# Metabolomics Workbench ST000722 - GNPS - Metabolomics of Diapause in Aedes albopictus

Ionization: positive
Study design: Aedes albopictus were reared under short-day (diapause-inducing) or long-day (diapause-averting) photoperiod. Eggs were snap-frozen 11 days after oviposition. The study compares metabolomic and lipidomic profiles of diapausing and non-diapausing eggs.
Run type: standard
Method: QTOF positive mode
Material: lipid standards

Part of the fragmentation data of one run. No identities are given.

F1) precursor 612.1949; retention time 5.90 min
612.194:100 595.142:6 556.299:23 503.106:8 500.243:40 499.238:12 444.185:8 443.177:5 429.088:29 371.103:35 357.082:7 355.070:72 341.021:17 297.083:11 281.051:38 266.999:12 223.062:8 207.033:8

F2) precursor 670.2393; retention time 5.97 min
670.241:100 611.362:6 593.160:29 577.125:6 499.234:3 445.120:10 429.089:8 415.038:3 400.986:3 371.102:25 355.070:95 341.018:12 297.082:3 281.051:17 267.000:12 223.067:3 221.083:6 59.063:10

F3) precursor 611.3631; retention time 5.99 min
611.361:100 555.300:35 499.238:53 443.176:13 387.117:5

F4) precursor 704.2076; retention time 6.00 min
704.208:100 445.116:22 429.085:14 371.098:50 355.068:45 341.016:13 297.082:4 281.049:11 266.998:10 225.057:2 223.064:10 207.033:4 184.071:2 147.063:1 73.048:1

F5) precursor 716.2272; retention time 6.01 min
716.227:100 681.206:4 681.175:3 667.204:2 667.177:9 651.169:4 609.248:2 519.144:4 445.121:20 429.087:43 371.102:31 355.069:33 341.019:17 297.087:3 281.050:12 266.996:5 237.079:12 223.063:3

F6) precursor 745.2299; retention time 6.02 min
745.236:100 685.194:4 685.048:3 683.283:3 682.953:1 665.775:1 59.063:6

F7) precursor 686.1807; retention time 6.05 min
686.182:70 669.156:4 447.100:2 429.089:13 373.080:5 371.102:84 355.070:100 341.017:5 297.082:11 281.052:26 266.999:16 223.064:13 207.032:5

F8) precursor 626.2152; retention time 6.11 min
626.215:100 519.146:5 503.106:2 445.120:29 429.089:16 371.102:75 355.071:65 341.018:16 297.083:8 281.052:21 266.998:14 223.063:15 221.088:2 207.032:5 147.066:2

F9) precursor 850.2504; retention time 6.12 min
850.249:100 815.213:34 593.158:2 577.124:7 519.137:8 503.107:13 445.120:41 429.089:34 415.036:4 371.101:63 355.070:71 341.018:21 297.082:9 281.051:21 266.999:9 223.063:8 221.083:3 207.032:3

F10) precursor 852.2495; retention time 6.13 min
852.248:100 817.212:33 505.104:7 447.118:18 446.120:11 445.119:15 431.086:15 430.088:8 429.088:12 373.099:23 372.102:16 371.101:29 357.068:28 356.071:20 355.070:36 343.016:8 341.018:10 281.051:11

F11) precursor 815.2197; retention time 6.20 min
815.212:91 579.531:45 577.114:25 503.116:5 503.082:3 429.095:4 415.055:7 355.069:100 341.022:6 340.290:4 281.051:29 266.999:10 221.082:10

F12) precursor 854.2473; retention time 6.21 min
854.247:100 819.210:13 449.118:3 448.118:3 447.115:5 431.086:5 375.097:3 374.098:3 373.098:9 372.102:5 371.101:5 359.068:3 358.069:5 357.068:12 356.071:5 355.069:6 343.016:3 283.048:3

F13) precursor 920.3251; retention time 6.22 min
920.323:100 903.646:1 860.469:1 831.522:7 824.484:8 824.454:5 747.072:10 735.048:2 716.444:2 659.010:1 643.597:1 596.978:7 579.549:3 563.197:2 554.220:4 88.113:14 88.074:1 86.078:1

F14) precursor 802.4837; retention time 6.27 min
802.495:100 715.459:39 579.531:1 532.235:17 483.369:1 463.216:1 445.201:13 223.973:2

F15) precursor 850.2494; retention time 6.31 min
850.249:100 815.217:11 790.493:6 593.157:2 577.130:2 519.136:5 503.106:5 445.120:14 429.088:14 415.036:1 371.101:20 355.068:34 341.018:7 297.081:3 281.051:8 266.998:3 223.063:2 221.083:2

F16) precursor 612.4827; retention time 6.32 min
612.482:100 577.448:5 556.428:3 556.320:4 556.294:7 549.439:2 539.393:52 521.382:9 500.247:8 500.228:4 477.390:16 355.075:3 287.121:3 269.102:41 251.091:20 225.112:11 223.096:12 207.099:2

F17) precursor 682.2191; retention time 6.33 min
682.221:100 680.044:2 665.196:3 505.112:11 505.098:16 504.114:3 504.094:3 417.048:2 417.029:7 355.066:3 328.969:3 283.051:19 282.066:5 282.044:6 281.051:15 223.085:2 149.059:2 147.067:2

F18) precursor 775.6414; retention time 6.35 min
775.640:18 717.590:100 184.073:21

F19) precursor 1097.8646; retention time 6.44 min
1097.865:56 740.576:9 739.570:100 680.500:15 556.507:4

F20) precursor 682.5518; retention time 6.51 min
682.558:100 665.498:2 665.464:9 665.438:9 665.227:5 649.179:6 624.546:2 623.333:2 622.503:2 609.414:2 609.389:2 496.252:4 413.278:1 355.065:1 302.152:2 102.133:1 88.113:10 59.062:2

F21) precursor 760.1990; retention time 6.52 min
760.202:100 716.521:1 653.124:2 579.535:9 579.096:1 503.086:3 445.119:12 429.088:12 373.081:2 371.103:36 355.070:33 341.018:7 297.079:2 281.051:7 266.999:5 223.063:5 207.031:1 184.073:1

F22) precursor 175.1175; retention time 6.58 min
175.120:100 158.094:26 130.102:5 130.092:7 116.071:5 70.067:24 60.060:10 60.055:2

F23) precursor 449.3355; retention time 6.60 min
449.339:100 59.063:58

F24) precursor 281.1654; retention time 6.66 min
281.167:21 207.091:24 206.094:9 151.029:100 150.026:69 149.024:48 123.035:4 122.032:5 121.026:3

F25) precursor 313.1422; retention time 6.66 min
313.142:45 239.064:6 205.083:33 149.022:100 91.056:55 83.087:3 65.047:5

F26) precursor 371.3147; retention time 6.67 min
355.216:15 355.088:21 355.065:100 354.357:15 281.059:9 268.977:62 267.007:39 259.193:9 250.967:13 166.951:4 147.064:26 129.055:30 111.046:17 101.059:14 83.052:4 73.053:5 73.044:5 59.063:70

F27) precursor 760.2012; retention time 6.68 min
760.200:100 447.098:2 445.119:27 429.087:24 373.084:2 371.101:63 355.070:53 341.017:15 297.082:4 281.050:12 266.998:9 223.063:8 207.031:2

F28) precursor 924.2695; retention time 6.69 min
924.267:100 889.231:43 873.196:3 651.144:5 577.127:3 519.138:12 503.108:13 445.120:52 429.089:62 415.037:5 371.101:71 355.070:59 341.018:24 297.083:8 281.052:20 267.000:9 223.064:7 221.085:4

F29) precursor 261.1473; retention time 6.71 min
201.071:13 201.020:44 160.033:22 159.999:34 159.036:28 158.999:36 151.110:11 141.007:16 139.998:44 138.056:21 123.119:15 114.062:14 99.985:4 99.977:31 98.977:100

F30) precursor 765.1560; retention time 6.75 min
765.163:100 580.536:25 579.532:7 432.087:1 376.100:1 375.099:2 374.100:3 373.099:3 372.101:2 371.101:1 360.063:1 359.064:1 358.069:3 357.066:3 356.070:1 355.068:1 283.047:1 268.996:1

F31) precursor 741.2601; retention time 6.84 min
741.258:100 725.148:2 724.224:2 723.587:4 708.179:5 682.526:5 682.502:9 681.514:5 681.483:2 558.527:3 558.512:5 463.383:2 301.133:2 282.062:2 281.055:2 221.096:2 147.060:2 59.063:12

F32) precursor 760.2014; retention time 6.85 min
760.200:100 447.099:1 445.119:5 429.087:10 371.101:36 355.068:31 341.018:4 297.082:3 281.051:9 266.999:4 223.063:5 207.032:2

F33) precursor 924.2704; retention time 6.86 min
924.267:100 889.230:9 651.144:1 593.158:1 577.127:1 519.138:5 503.103:3 445.120:12 429.088:16 415.035:1 371.099:18 355.069:24 341.017:6 297.081:2 281.051:6 266.997:2 223.063:2 221.084:1

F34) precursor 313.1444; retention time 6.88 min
313.143:61 281.246:4 239.072:3 205.085:29 194.080:3 149.022:100 121.029:4 91.055:86 65.038:3

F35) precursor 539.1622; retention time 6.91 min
539.162:100 522.136:19 506.103:25 418.034:13 417.037:5 416.037:2 344.013:4 343.018:3 329.961:3 328.964:4 327.970:3 284.048:17 283.048:19 282.052:19 281.050:11 149.061:3 148.067:3 147.065:5

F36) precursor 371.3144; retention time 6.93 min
371.314:100 355.065:6 354.372:14 354.359:7 354.312:6 353.220:8 268.979:60 267.003:12 259.199:20 241.181:23 166.953:19 147.062:12 129.053:50 111.045:26 101.061:16 88.112:13 71.089:6 59.063:65

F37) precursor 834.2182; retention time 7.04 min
834.218:100 519.138:2 503.107:2 447.097:1 445.118:18 429.088:12 415.039:1 371.100:28 355.069:24 341.017:8 297.082:2 281.051:7 266.998:3 223.063:3 207.032:1

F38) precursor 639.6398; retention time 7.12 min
639.638:100 637.625:1 552.533:8 534.524:22 516.510:1 282.281:2 264.268:8 252.272:1 88.113:33

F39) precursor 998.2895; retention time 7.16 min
998.287:100 963.252:26 947.220:2 741.197:2 725.161:2 519.138:6 503.108:17 445.121:28 429.090:30 415.038:3 371.102:40 355.071:32 341.019:12 297.083:3 281.052:12 267.000:4 223.064:3 221.085:2

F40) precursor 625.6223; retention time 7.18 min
625.619:100 607.348:1 552.567:2 552.542:3 552.518:16 534.562:3 534.524:47 516.485:4 347.254:2 282.284:2 264.271:7 252.268:6 74.099:19

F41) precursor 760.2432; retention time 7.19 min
700.476:9 653.141:19 574.518:11 574.498:14 504.122:7 503.110:10 445.120:40 429.087:45 401.002:7 371.100:84 355.070:100 341.021:30 297.078:9 281.059:13 281.045:14 267.001:9 223.065:7 184.074:13

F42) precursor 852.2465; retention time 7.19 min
852.247:61 574.515:100 503.115:2 445.115:9 429.090:5 371.102:16 355.069:11 341.013:3 301.141:5 297.080:2 281.049:4 266.995:2

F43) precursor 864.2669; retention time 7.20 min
864.266:100 846.354:2 829.270:2 829.224:2 815.215:12 577.132:2 577.108:3 519.130:2 503.108:4 445.125:10 429.089:11 415.048:2 371.102:20 355.068:26 341.019:7 281.052:8 267.001:4 237.078:6

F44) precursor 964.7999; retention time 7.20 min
964.794:54 574.518:100 413.264:22

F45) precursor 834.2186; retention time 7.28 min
834.220:100 519.139:4 503.108:3 447.099:3 445.121:28 429.089:20 415.035:1 371.102:43 355.071:34 341.019:13 297.083:3 281.052:11 267.000:5 223.064:5 207.032:1

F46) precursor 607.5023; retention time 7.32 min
607.502:100 590.500:4 590.477:5 590.447:1 589.566:8 549.590:1 549.545:2 549.355:1 547.512:2 534.410:4 495.261:5 439.213:2 361.304:1 329.176:3 227.191:2 222.913:1 150.101:1 59.063:13

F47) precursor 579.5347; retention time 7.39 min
579.532:100 301.141:51

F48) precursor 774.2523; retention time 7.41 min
774.252:100 764.552:1 764.512:2 519.143:2 519.119:2 503.107:3 445.120:19 429.088:13 415.033:2 371.102:33 355.070:31 341.020:11 297.084:5 281.049:6 267.010:1 266.993:2 223.066:2 221.079:1

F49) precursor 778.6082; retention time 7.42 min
778.608:100 743.622:3 725.617:1 720.554:26 718.445:1 579.536:39 283.267:2 59.063:1

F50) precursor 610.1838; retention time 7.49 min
610.184:100 577.126:3 489.056:3 415.037:6 400.984:9 371.102:3 355.071:66 326.966:3 281.051:14 266.999:13 221.084:13 147.066:3 73.049:1

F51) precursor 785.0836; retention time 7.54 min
785.082:71 783.076:5 726.510:98 725.507:100 602.519:48 601.515:65 580.536:22 579.535:28 455.253:4 146.981:19

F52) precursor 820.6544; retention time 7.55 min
820.651:29 762.600:100 184.073:10

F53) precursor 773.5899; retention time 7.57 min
763.602:10 762.600:100 725.510:13 601.520:10 492.343:4 184.074:14 111.092:21

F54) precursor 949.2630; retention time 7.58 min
949.266:100 932.562:11 919.519:6 786.607:3 786.565:3 785.629:1 785.574:15 784.625:2 784.582:16 725.520:2 725.469:3 687.433:1 685.425:4 663.464:3 353.034:1 287.142:1 286.196:2 59.063:3

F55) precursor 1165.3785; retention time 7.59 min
1165.376:85 785.609:3 785.582:6 785.555:4 784.584:100 725.508:9 685.437:4 601.524:4 579.514:2

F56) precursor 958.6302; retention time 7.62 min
958.631:5 680.480:20 663.453:100 607.392:13 551.323:2

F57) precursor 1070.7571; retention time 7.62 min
1070.757:19 680.475:38 663.454:100 607.390:8 551.328:3

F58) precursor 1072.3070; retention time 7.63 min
1072.308:100 1037.275:27 1021.248:2 815.217:2 577.125:4 519.138:6 503.108:13 445.121:25 429.089:24 415.037:2 371.102:34 355.070:31 341.018:9 297.082:2 281.051:10 266.999:3 223.064:2 221.084:2

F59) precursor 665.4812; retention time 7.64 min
609.399:100 608.394:21 553.334:64 552.329:34 551.331:3 497.272:54 496.271:36 495.264:7 441.210:13 440.206:10 439.206:4 385.150:4 384.144:5 383.145:3 328.078:2

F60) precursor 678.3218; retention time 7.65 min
661.431:22 580.573:5 580.546:100 580.522:20 133.087:5

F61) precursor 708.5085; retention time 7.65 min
708.508:100 706.259:1 663.453:33 607.397:12 607.374:4 551.331:10 495.266:6 439.195:2 383.139:1

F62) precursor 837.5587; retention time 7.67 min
837.570:100 801.555:3 779.547:6 779.529:3 567.293:6 492.344:3 448.114:5 374.113:3 373.102:2 372.101:4 358.081:4 357.079:4 356.066:2 355.060:6 283.039:2 282.059:4 175.147:4 175.121:49

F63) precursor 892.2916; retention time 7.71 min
892.298:100 815.216:16 799.177:1 785.585:3 593.156:1 577.128:3 519.132:2 503.104:7 445.121:10 429.089:11 415.045:2 371.103:14 355.070:31 341.019:7 297.082:2 281.052:8 266.996:2 221.083:2

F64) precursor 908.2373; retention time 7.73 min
908.239:100 521.116:1 519.139:4 503.107:3 447.100:1 445.120:21 429.088:15 415.036:1 371.101:30 355.070:27 341.017:9 299.062:1 297.082:3 281.051:9 266.998:4 223.064:2 207.032:1

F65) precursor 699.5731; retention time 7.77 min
699.583:100 697.279:1 682.501:1 640.506:4 601.514:20 579.533:17 524.480:2 516.507:2 454.358:1 439.329:1 426.336:1 264.267:3 253.248:1 184.074:13

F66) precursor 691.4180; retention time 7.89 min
691.418:27 413.265:100 301.140:28

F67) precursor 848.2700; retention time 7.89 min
848.273:100 802.641:1 639.302:1 519.155:3 519.133:3 445.155:2 445.118:23 429.083:8 429.063:2 415.035:2 371.104:18 355.096:3 355.069:19 341.015:10 281.049:8 266.995:3 161.097:2

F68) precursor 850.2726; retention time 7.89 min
850.262:100 784.579:4 763.602:2 447.120:12 445.121:4 445.111:5 431.083:2 429.089:9 373.115:5 373.085:4 372.099:7 371.110:16 357.078:7 356.066:3 355.073:10 343.003:4 341.017:4 283.042:3

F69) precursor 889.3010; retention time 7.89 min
872.263:23 872.221:100 856.229:30 829.403:60 355.070:10 59.061:34

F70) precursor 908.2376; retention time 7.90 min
908.239:100 848.469:1 521.126:1 519.135:2 503.119:1 503.101:1 445.120:12 429.092:9 415.039:1 371.102:21 355.069:18 341.017:5 299.061:1 297.089:2 281.050:6 266.998:2 223.063:1 207.033:1

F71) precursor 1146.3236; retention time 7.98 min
1146.326:100 1111.291:28 1095.249:3 889.232:2 651.140:2 577.126:3 519.139:5 503.108:9 445.120:21 429.089:23 415.038:2 371.101:26 355.070:24 341.018:8 297.083:2 281.052:8 266.999:3 221.084:2

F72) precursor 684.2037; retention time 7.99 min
684.202:100 682.026:2 489.055:3 475.002:3 445.120:2 429.089:67 415.037:1 400.985:7 355.071:32 341.018:40 324.987:2 295.102:4 281.052:10 266.999:7 221.084:14 207.032:8 147.065:4 73.048:2

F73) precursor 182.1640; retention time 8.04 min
182.167:100 101.104:49 84.081:50 58.070:5

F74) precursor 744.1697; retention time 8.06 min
744.171:100 727.141:17 711.110:11 686.450:2 623.047:3 549.024:5 534.963:3 489.057:17 460.958:2 429.089:5 415.038:4 400.984:8 355.072:11 341.014:2 281.053:6 267.002:1 221.085:4 147.067:1
